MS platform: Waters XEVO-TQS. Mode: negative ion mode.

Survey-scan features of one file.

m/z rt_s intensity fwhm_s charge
252.941 13 2.4e6 21 -
170.676 16 3.0e6 18 -
156.655 16 2.2e6 21 -
399.283 18 2.0e6 16 -
425.592 21 1.9e6 18 -
159.088 24 4.0e6 13 -
158.639 24 2.6e6 41 -
95.192 24 2.5e6 24 -
180.343 24 2.0e6 18 -
172.084 26 3.6e6 16 -
119.201 26 1.8e6 21 -
171.764 29 4.5e6 13 -
159.024 29 3.6e6 13 -
171.444 29 2.9e6 11 -
171.892 32 5.6e6 24 -
158.703 32 4.0e6 26 -
172.212 32 3.6e6 11 -
171.956 32 3.5e6 13 -
159.152 32 3.5e6 16 -
158.832 32 2.9e6 16 -
171.636 32 2.3e6 13 -
236.617 32 2.2e6 11 -
158.896 34 2.9e6 32 -
168.563 34 2.7e6 24 -
338.789 37 1.2e7 11 -
338.917 37 1.2e7 8 -
338.981 37 1.1e7 16 -
324.833 37 9.7e6 16 -
292.697 37 9.4e6 16 -
339.109 40 1.1e7 18 -
325.025 40 8.6e6 13 -
325.217 40 8.4e6 13 -
324.961 40 8.3e6 13 -
325.281 40 7.6e6 11 -
311.005 40 6.9e6 22 -
324.897 40 6.4e6 21 -
168.883 40 3.8e6 78 -
168.499 40 3.4e6 30 -
268.882 42 1.3e7 22 -
226.950 42 1.2e7 13 -
269.010 42 1.2e7 20 -
296.858 42 1.2e7 8 -
297.050 42 1.1e7 8 -
256.911 42 1.0e7 18 -
268.754 42 1.0e7 25 -
269.074 42 9.8e6 25 -
256.975 42 9.8e6 14 -
296.730 42 9.6e6 8 -
297.114 42 9.3e6 11 -
252.621 42 9.1e6 13 -
241.162 42 8.7e6 21 -
257.231 42 8.3e6 20 -
241.034 42 8.0e6 18 -
268.818 42 7.9e6 11 -
240.970 42 7.7e6 25 -
240.906 42 7.3e6 16 -
256.847 42 7.1e6 30 -
240.842 42 6.5e6 16 -
257.103 42 6.4e6 18 -
311.262 42 5.5e6 33 -
201.086 45 1.2e7 11 -
200.765 45 1.0e7 16 -
171.572 45 4.1e6 29 -
201.342 45 3.6e6 41 -
171.700 47 4.0e6 33 -
173.172 54 6.0e6 22 -
146.859 54 5.6e6 56 -
178.422 54 3.7e6 70 -
179.767 54 3.5e6 14 -
218.051 54 2.5e6 22 -
137.192 54 2.4e6 17 -
235.144 54 2.0e6 30 -
282.838 56 1.2e7 25 -
283.030 56 1.2e7 22 -
254.734 56 1.2e7 17 -
62.219 56 1.2e7 56 -
254.670 56 1.2e7 17 -
255.502 56 1.1e7 14 -
283.414 56 1.1e7 33 -
282.774 56 1.1e7 17 -
62.283 56 9.8e6 20 -
61.515 56 9.7e6 59 -
200.894 56 9.3e6 27 -
255.566 56 9.0e6 14 -
282.646 56 8.9e6 12 -
172.852 56 8.7e6 22 -
179.447 56 8.0e6 43 -
61.451 56 7.8e6 17 -
174.901 56 6.2e6 14 -
116.897 56 6.2e6 14 -
147.115 56 6.1e6 38 -
116.961 56 6.0e6 17 -
116.833 56 5.9e6 12 -
116.576 56 5.9e6 12 -
174.581 56 5.8e6 11 -
151.341 56 5.8e6 22 -
116.640 56 5.5e6 17 -
233.160 56 5.1e6 20 -
174.837 56 5.1e6 20 -
146.667 56 5.1e6 22 -
241.098 56 5.0e6 11 -
240.778 56 4.6e6 27 -
498.503 56 4.5e6 49 -
174.965 56 4.5e6 46 -
175.029 56 4.5e6 59 -
172.660 56 4.5e6 38 -
146.603 56 4.5e6 49 -
174.773 56 4.2e6 33 -
154.862 56 4.2e6 13 -
498.567 56 4.2e6 41 -
114.976 56 4.2e6 33 -
116.448 56 3.9e6 27 -
146.539 56 3.9e6 62 -
236.937 56 3.9e6 22 -
180.215 56 3.8e6 91 -
141.353 56 3.7e6 72 -
114.720 56 3.7e6 62 -
180.279 56 3.5e6 88 -
172.468 56 3.5e6 62 -
238.985 56 3.4e6 27 -
236.873 56 3.4e6 13 -
256.526 56 3.4e6 29 -
179.639 56 3.3e6 38 -
339.045 56 3.3e6 32 -
196.860 56 3.2e6 18 -
236.745 56 3.2e6 35 -
201.726 56 3.1e6 22 -
339.237 56 3.1e6 13 -
220.996 56 3.1e6 32 -
236.553 56 3.0e6 20 -
420.983 56 3.0e6 13 -
76.881 56 2.9e6 24 -
137.064 56 2.9e6 25 -
265.105 56 2.8e6 29 -
235.080 56 2.7e6 41 -
398.643 56 2.6e6 27 -
158.768 56 2.5e6 17 -
298.586 59 6.4e6 20 -
338.917 59 5.3e6 11 -
94.808 59 5.2e6 13 -
117.153 59 5.2e6 22 -
240.842 59 5.2e6 13 -
264.913 59 4.7e6 13 -
147.179 59 4.4e6 62 -
94.680 59 4.4e6 45 -
95.128 59 4.4e6 32 -
246.988 59 4.3e6 22 -
154.734 59 4.1e6 25 -
170.740 59 4.1e6 20 -
339.173 59 4.1e6 13 -
174.645 59 4.0e6 37 -
175.093 59 4.0e6 27 -
237.065 59 3.9e6 33 -
95.064 59 3.9e6 43 -
170.932 59 3.9e6 16 -
175.221 59 3.9e6 38 -
171.060 59 3.9e6 14 -
240.586 59 3.8e6 17 -
222.980 59 3.7e6 22 -
146.475 59 3.6e6 54 -
288.023 59 3.5e6 46 -
498.759 59 3.3e6 54 -
179.959 59 3.1e6 88 -
264.721 59 3.0e6 22 -
498.631 59 3.0e6 80 -
171.188 59 2.9e6 27 -
179.703 59 2.8e6 55 -
196.988 59 2.8e6 33 -
143.850 59 2.4e6 17 -
179.831 62 4.5e6 80 -
168.819 64 2.6e6 16 -
179.575 64 2.5e6 27 -
477.699 67 4.1e6 79 -
479.299 67 3.3e6 74 -
94.616 67 2.9e6 47 -
154.990 67 2.9e6 37 -
498.439 67 2.3e6 25 -
450.494 70 7.9e6 76 -
240.714 70 4.0e6 43 -
479.427 70 3.6e6 58 -
172.404 70 3.6e6 51 -
114.592 70 3.0e6 25 -
450.109 72 8.2e6 76 -
478.339 72 7.6e6 82 -
450.814 72 4.1e6 79 -
498.375 72 2.6e6 72 -
245.067 72 1.6e6 21 -
450.366 75 8.7e6 76 -
147.051 75 6.8e6 21 -
146.923 75 6.6e6 49 -
146.731 75 4.9e6 38 -
168.051 75 4.8e6 13 -
167.923 75 4.6e6 13 -
179.511 75 4.0e6 59 -
180.023 75 3.9e6 93 -
237.001 75 2.9e6 21 -
168.307 75 2.8e6 13 -
168.243 75 2.3e6 13 -
150.445 75 2.2e6 26 -
155.182 75 2.1e6 16 -
192.891 75 2.0e6 29 -
146.795 78 6.2e6 16 -
167.795 78 4.1e6 16 -
479.171 78 3.9e6 26 -
167.859 78 3.7e6 18 -
167.987 78 3.5e6 13 -
168.179 78 3.5e6 16 -
167.667 78 3.2e6 16 -
167.731 78 3.1e6 11 -
479.363 78 3.1e6 63 -
479.491 78 3.1e6 58 -
232.583 78 1.7e6 29 -
146.987 80 5.5e6 21 -
136.104 80 5.2e6 37 -
147.244 80 3.8e6 75 -
169.011 80 3.0e6 66 -
179.767 80 2.8e6 40 -
276.948 80 2.6e6 29 -
451.582 80 2.4e6 53 -
156.847 80 2.3e6 53 -
287.959 80 2.1e6 45 -
169.139 80 1.9e6 34 -
478.275 83 8.1e6 79 -
136.168 83 6.5e6 13 -
135.783 83 6.0e6 13 -
135.975 83 4.8e6 56 -
136.232 83 4.7e6 11 -
136.040 83 4.6e6 32 -
135.911 83 4.5e6 18 -
135.847 83 4.2e6 49 -
451.006 83 4.1e6 82 -
135.527 83 4.1e6 16 -
175.157 83 4.0e6 16 -
135.655 83 3.9e6 43 -
478.851 83 2.9e6 71 -
158.703 83 2.4e6 26 -
298.650 83 2.3e6 42 -
232.519 83 2.1e6 40 -
632.540 83 2.0e6 18 -
287.767 83 2.0e6 26 -
241.162 83 1.9e6 55 -
118.817 83 1.9e6 47 -
158.575 83 1.9e6 21 -
172.340 83 1.8e6 34 -
420.791 83 1.7e6 32 -
450.558 85 6.8e6 71 -
135.719 85 4.7e6 34 -
171.892 85 3.4e6 37 -
477.635 85 2.9e6 61 -
217.795 85 2.8e6 18 -
283.926 85 2.8e6 55 -
154.862 85 2.6e6 24 -
449.597 85 2.6e6 71 -
155.054 85 2.4e6 21 -
197.052 85 2.2e6 16 -
217.731 85 2.1e6 37 -
203.006 85 2.0e6 21 -
288.984 85 1.9e6 16 -
450.430 88 8.1e6 74 -
451.198 88 3.6e6 37 -
298.714 88 3.4e6 24 -
118.881 88 3.2e6 49 -
325.025 88 2.8e6 26 -
193.147 88 2.8e6 21 -
216.322 88 2.6e6 29 -
170.740 88 2.6e6 53 -
217.859 88 2.6e6 21 -
298.522 88 2.5e6 32 -
380.783 88 2.1e6 21 -
498.311 88 2.0e6 16 -
95.256 88 1.9e6 13 -
158.511 88 1.8e6 24 -
311.133 88 1.8e6 18 -
287.575 88 1.7e6 40 -
174.453 88 1.7e6 24 -
420.663 88 1.7e6 40 -
449.853 91 8.2e6 76 -
156.719 91 5.0e6 21 -
232.647 91 3.7e6 34 -
171.828 91 3.2e6 47 -
479.235 91 3.2e6 69 -
298.458 91 2.7e6 34 -
171.700 91 2.7e6 18 -
171.508 91 2.6e6 37 -
399.027 91 2.6e6 37 -
157.103 91 2.5e6 42 -
479.619 91 2.4e6 45 -
287.895 91 2.3e6 24 -
171.764 91 2.3e6 69 -
284.182 91 2.2e6 50 -
221.060 91 1.6e6 24 -
478.211 93 7.7e6 82 -
478.595 93 5.5e6 76 -
450.686 93 5.4e6 71 -
451.070 93 4.4e6 63 -
451.134 93 4.0e6 32 -
171.956 93 3.5e6 45 -
451.518 93 2.9e6 66 -
241.098 93 2.6e6 21 -
479.683 93 2.6e6 18 -
154.798 93 1.8e6 16 -
477.827 96 4.9e6 82 -
451.262 96 4.0e6 47 -
450.878 96 3.7e6 66 -
156.911 96 3.0e6 61 -
217.923 96 2.7e6 32 -
499.079 96 2.4e6 42 -
299.226 96 2.4e6 32 -
235.016 96 1.9e6 37 -
179.575 96 1.8e6 45 -
284.438 96 1.7e6 50 -
165.170 96 1.6e6 24 -
450.045 99 9.7e6 69 -
478.403 99 6.5e6 82 -
451.390 99 3.7e6 84 -
498.823 99 3.7e6 64 -
398.643 99 2.0e6 21 -
288.087 99 1.8e6 21 -
119.073 99 1.8e6 18 -
499.271 99 1.7e6 18 -
632.348 99 1.6e6 16 -
450.302 101 8.6e6 74 -
478.531 101 8.3e6 58 -
172.020 101 2.9e6 55 -
284.310 101 2.7e6 66 -
420.983 101 2.4e6 34 -
264.977 101 1.9e6 26 -
449.981 104 8.6e6 79 -
449.789 104 7.7e6 74 -
450.622 104 5.2e6 88 -
179.895 104 4.7e6 72 -
170.996 104 3.6e6 93 -
114.528 104 3.2e6 47 -
284.246 104 2.8e6 24 -
449.725 107 8.0e6 61 -
136.104 107 1.7e6 42 -
477.763 109 6.6e6 58 -
451.326 109 3.5e6 71 -
284.054 109 2.8e6 74 -
499.015 109 2.3e6 34 -
253.005 109 2.2e6 13 -
151.405 109 2.2e6 24 -
325.089 109 2.0e6 13 -
268.946 109 1.8e6 24 -
157.167 109 1.8e6 18 -
478.019 112 7.1e6 82 -
479.107 112 4.7e6 32 -
132.966 112 3.3e6 24 -
478.979 112 2.9e6 63 -
133.094 112 2.6e6 26 -
132.902 112 2.5e6 18 -
133.158 112 2.4e6 13 -
268.882 112 2.3e6 13 -
123.811 112 2.2e6 34 -
133.223 112 2.1e6 26 -
175.093 112 2.0e6 24 -
237.129 112 1.7e6 18 -
133.287 112 1.7e6 13 -
252.813 112 1.6e6 18 -
450.750 114 5.8e6 13 -
478.659 114 5.5e6 21 -
478.787 114 3.9e6 76 -
158.960 114 3.3e6 50 -
132.710 114 2.6e6 42 -
116.576 114 2.4e6 18 -
240.842 114 1.5e6 24 -
477.891 117 6.2e6 79 -
478.723 117 4.1e6 66 -
133.030 117 2.7e6 16 -
398.835 117 2.3e6 18 -
450.173 120 8.8e6 76 -
449.917 120 8.7e6 53 -
450.237 120 8.3e6 76 -
478.083 120 7.3e6 79 -
477.955 120 6.3e6 71 -
478.147 122 7.9e6 76 -
180.087 122 4.3e6 66 -
451.454 122 3.6e6 71 -
168.691 122 2.5e6 79 -
171.060 122 2.5e6 50 -
158.575 122 1.3e6 24 -
478.467 125 6.5e6 76 -
170.804 125 3.1e6 34 -
170.676 125 2.9e6 21 -
179.639 125 2.1e6 32 -
170.355 125 1.6e6 18 -
255.630 128 7.8e6 11 -
198.205 128 6.5e6 18 -
256.014 128 5.6e6 21 -
255.822 128 5.0e6 26 -
255.950 128 5.0e6 24 -
256.078 128 4.4e6 18 -
256.142 128 4.3e6 24 -
257.999 128 3.2e6 21 -
201.342 128 2.9e6 26 -
123.875 128 1.8e6 42 -
124.067 128 1.7e6 34 -
195.388 130 1.3e7 13 -
197.308 130 1.2e7 13 -
199.933 130 1.2e7 13 -
